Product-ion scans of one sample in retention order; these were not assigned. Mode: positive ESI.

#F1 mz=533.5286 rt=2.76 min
Very strong: [155.0805]
Strong: [127.0843, 195.1104, 252.1311]
Medium: [155.1020, 156.0856, 224.1399, 227.1038, 244.1291, 312.6793, 349.1873, 350.1892, 380.2293, 380.7011, 382.2813, 457.7547, 458.4033, 526.2928]

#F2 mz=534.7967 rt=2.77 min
Very strong: [155.0802]
Strong: [252.1349]
Medium: [126.0521, 127.0813, 127.0999, 195.1100, 244.1294, 253.1400, 349.1809, 380.2272, 409.2335, 457.7649, 458.2601, 526.2853]
Weak: [162.0396, 381.2313, 410.2414, 478.2856]

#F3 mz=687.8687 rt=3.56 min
Very strong: [687.8657]
Medium: [157.0607, 249.1172, 388.9544, 448.2332, 470.7601, 476.2623, 486.2003, 488.2142, 503.2354, 503.7394, 539.7592, 604.9086, 631.3063, 631.8525]
Weak: [265.0032, 335.1910, 366.2193]

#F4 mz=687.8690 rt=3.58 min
Very strong: [687.8732]
Medium: [129.1068, 257.2938, 272.1638, 277.1118, 287.1079, 309.6674, 412.1526, 427.1704, 434.2331, 480.2878, 502.8877, 503.2296, 527.7272, 597.3107, 631.3151, 635.0746, 657.3689]

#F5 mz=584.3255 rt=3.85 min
Very strong: [402.1839]
Strong: [358.1888]
Medium: [120.8977, 202.1063, 261.1070, 305.0895, 359.1994, 403.1932, 464.2269]
Weak: [116.0683, 139.0606, 166.1555, 226.1234, 255.1109, 302.0986, 330.8522, 378.2654, 495.7581]

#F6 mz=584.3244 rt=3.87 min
Very strong: [402.1825]
Strong: [358.1936, 403.1853]
Medium: [261.1048, 359.1960]
Weak: [84.0807, 110.0678, 110.0907, 120.0804, 166.0586, 183.1390, 262.1089, 265.8712, 284.6844, 307.0876, 395.9227, 404.1881, 494.1397]

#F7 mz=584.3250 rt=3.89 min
Very strong: [402.1825]
Medium: [358.1936, 403.1884]
Weak: [234.0759, 261.1046, 305.0965, 359.2006, 404.1891]

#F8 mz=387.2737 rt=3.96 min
Very strong: [205.1304]
Medium: [178.1178, 206.1345]
Weak: [62.0610, 102.0902, 123.1176, 128.0562, 143.0290, 173.0928, 179.1251, 198.9871, 205.9565, 228.1755, 253.0543, 257.0863, 274.0492, 287.1446, 320.8873]

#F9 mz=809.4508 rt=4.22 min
Very strong: [234.1084]
Strong: [147.0786, 430.2251]
Medium: [100.1036, 129.1023, 217.0895, 228.1698, 241.1839, 242.9498, 279.1307, 414.7394, 517.2666, 590.9632, 692.3681, 692.8740, 693.3613, 701.3411, 702.3490]

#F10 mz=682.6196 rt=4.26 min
Very strong: [234.1068]
Strong: [147.0732]
Medium: [86.0931, 102.0721, 130.0501, 173.0871, 199.1049, 201.0828, 217.0808, 270.1467, 284.1620, 288.1115, 461.2738, 509.2604, 576.3489, 582.8190, 587.3292, 665.3582]

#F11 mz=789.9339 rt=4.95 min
Very strong: [229.1532]
Strong: [486.2341]
Medium: [230.1563, 373.1482, 458.2384, 555.2749, 650.3460, 668.3538]
Weak: [136.8357, 173.0957, 261.1062, 441.2189, 454.2332, 459.2456, 487.2402, 537.2841, 650.4865, 751.4026]

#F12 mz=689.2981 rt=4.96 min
Very strong: [689.3001]
Medium: [110.0679, 136.0740, 160.0395, 171.0670, 179.0995, 187.1286, 218.1512, 243.1049, 259.1082, 261.1120, 312.1702, 319.0992, 352.1938, 387.2064, 415.0960, 464.9302, 497.9565]

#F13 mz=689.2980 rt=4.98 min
Very strong: [689.2991]
Medium: [120.0775, 177.0622, 186.0832, 243.1577, 263.1106, 277.8803, 297.0894, 300.1570, 426.2838, 451.2859, 467.2607, 469.3427, 520.0293, 552.9554, 552.9929, 595.0300, 652.2979]

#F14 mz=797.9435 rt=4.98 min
Very strong: [229.1552]
Strong: [230.1560, 458.2425, 486.2331]
Medium: [86.0924, 153.0804, 159.1706, 233.0391, 342.2422, 373.1483, 374.1524, 443.0387, 454.2269, 537.2712, 650.3468, 666.3600, 682.3509, 683.3555]

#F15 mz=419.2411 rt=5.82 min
Very strong: [419.2394]
Medium: [107.0810, 135.0025, 201.1637, 343.0984]
Weak: [114.0321, 142.9460, 162.0450, 190.0112, 201.0056, 209.0350, 264.8998, 276.9035, 280.0981, 321.8214, 346.0319, 355.1508, 417.1639]

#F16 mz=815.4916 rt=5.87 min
Very strong: [419.2405]
Medium: [86.0924, 130.0348, 185.1815, 214.9687, 253.2006, 277.1852, 310.2139, 353.2247, 364.9279, 367.2594, 404.2135, 421.3040, 503.1919, 504.9682, 509.0682, 586.9988, 768.1455]

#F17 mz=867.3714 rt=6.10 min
Very strong: [453.1677]
Strong: [454.1699]
Medium: [455.1682]
Weak: [437.1912]

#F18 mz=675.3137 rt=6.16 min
Very strong: [437.1950]
Medium: [123.1113, 140.0684, 147.0948, 182.0917, 184.0740, 205.1534, 221.7541, 259.2526, 263.1109, 270.9818, 329.1739, 438.1993, 498.2278, 513.1173]
Weak: [184.1307, 222.9249, 382.4495]

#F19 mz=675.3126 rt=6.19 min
Very strong: [437.1938]
Strong: [438.1934]
Medium: [104.1069, 110.0671, 119.0849, 170.0987, 184.0706, 203.1367, 258.2867, 274.2770, 341.3079, 357.1461, 396.0183, 439.1986, 476.9748, 491.9468, 518.7838, 645.3109]

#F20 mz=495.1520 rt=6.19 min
Very strong: [184.0726]
Strong: [437.1918]
Medium: [124.9955, 311.2603, 438.1925]
Weak: [67.9844, 86.0929, 104.1008, 105.1052, 184.1009, 185.0749, 220.9288, 241.1781, 286.9298, 312.2604, 336.1859, 357.1464, 437.9989]

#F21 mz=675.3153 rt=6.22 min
Very strong: [437.1915]
Medium: [155.0670, 173.0792, 184.0709, 217.1054, 438.1995]
Weak: [144.0797, 218.1102, 254.0457, 284.9297, 320.9878, 344.1452, 380.9191, 419.2172, 423.1990, 437.2961, 469.1362, 575.2772]

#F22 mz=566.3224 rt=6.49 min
Very strong: [184.0724]
Strong: [146.9808]
Medium: [185.0793, 361.2756, 383.2598, 507.2553, 508.2444, 509.2565, 566.3220]
Weak: [86.0945, 91.0517, 95.0807, 124.9986, 164.1141, 213.1683, 220.1714, 266.1960, 452.0214]

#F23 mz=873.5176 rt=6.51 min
Very strong: [595.3292]
Strong: [596.3346]
Medium: [104.1051, 353.1631, 542.3206, 597.3354, 597.3424]
Weak: [242.1486, 335.1578, 336.1512, 354.1620, 505.2267, 539.2650, 543.3310, 546.2600, 592.2724, 593.2654, 598.3415]

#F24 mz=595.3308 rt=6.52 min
Very strong: [335.1541]
Strong: [353.1631, 595.3347]
Medium: [124.9344, 165.1958, 207.9969, 223.0289, 258.2167, 283.0216, 301.1761, 306.2007, 315.1527, 317.1375, 323.1628, 336.1553, 354.1595, 505.2285, 539.2770]

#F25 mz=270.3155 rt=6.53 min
Very strong: [270.3150]
Strong: [158.1900]
Medium: [156.1732, 159.1915]
Weak: [67.0370, 91.0498, 107.1429, 143.1602, 154.9431, 156.9738, 212.0582, 226.1508, 230.1321, 252.1072]

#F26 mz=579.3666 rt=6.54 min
Very strong: [301.1766]
Strong: [302.1826]
Medium: [437.1899]
Weak: [105.9793, 123.1157, 127.1180, 128.1106, 129.1003, 146.9790, 153.0880, 215.1028, 277.1553, 296.9389, 301.2421, 303.1936, 336.1531, 337.1537, 353.2171]

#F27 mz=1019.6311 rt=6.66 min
Very strong: [496.3365]
Strong: [184.0731, 497.3423]
Medium: [478.3284, 497.3971, 498.3465, 518.3212, 519.3197]
Weak: [168.0723, 183.8423, 339.2877, 398.3799, 491.3258, 499.3779, 568.3320, 570.2587, 782.5704, 883.4550]

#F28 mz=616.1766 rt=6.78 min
Very strong: [616.1783]
Medium: [104.1030, 110.0243, 132.0625, 138.0525, 147.0659, 215.1350, 226.8870, 261.1184, 309.9550, 348.1918, 351.1879, 413.1146, 425.9808, 437.2010, 488.2903, 529.1816, 557.1683]

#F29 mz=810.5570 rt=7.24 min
Very strong: [184.0725]
Strong: [291.2336]
Medium: [87.0413, 89.0562, 111.0400, 123.1158, 131.0706, 133.0841, 134.0900, 135.0027, 208.0050, 261.2152, 273.2219, 339.2855, 485.3033, 625.5489, 752.5459, 808.5809]

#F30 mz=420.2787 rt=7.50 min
Very strong: [420.2813]
Strong: [164.0786, 244.0331, 291.2293, 365.1902, 405.3376]
Medium: [130.0893, 176.0377, 224.9747, 231.0108, 235.9832, 265.2274, 293.1351, 317.1569, 321.2269, 331.1535, 357.2263, 418.2456]

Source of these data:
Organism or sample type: Homo sapiens
Mass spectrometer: maXis
Sample: method: maXis; time: day -71; clinical group: non-cystic fibrosis; material: sputum
Dataset: Rapid Response non-CF1
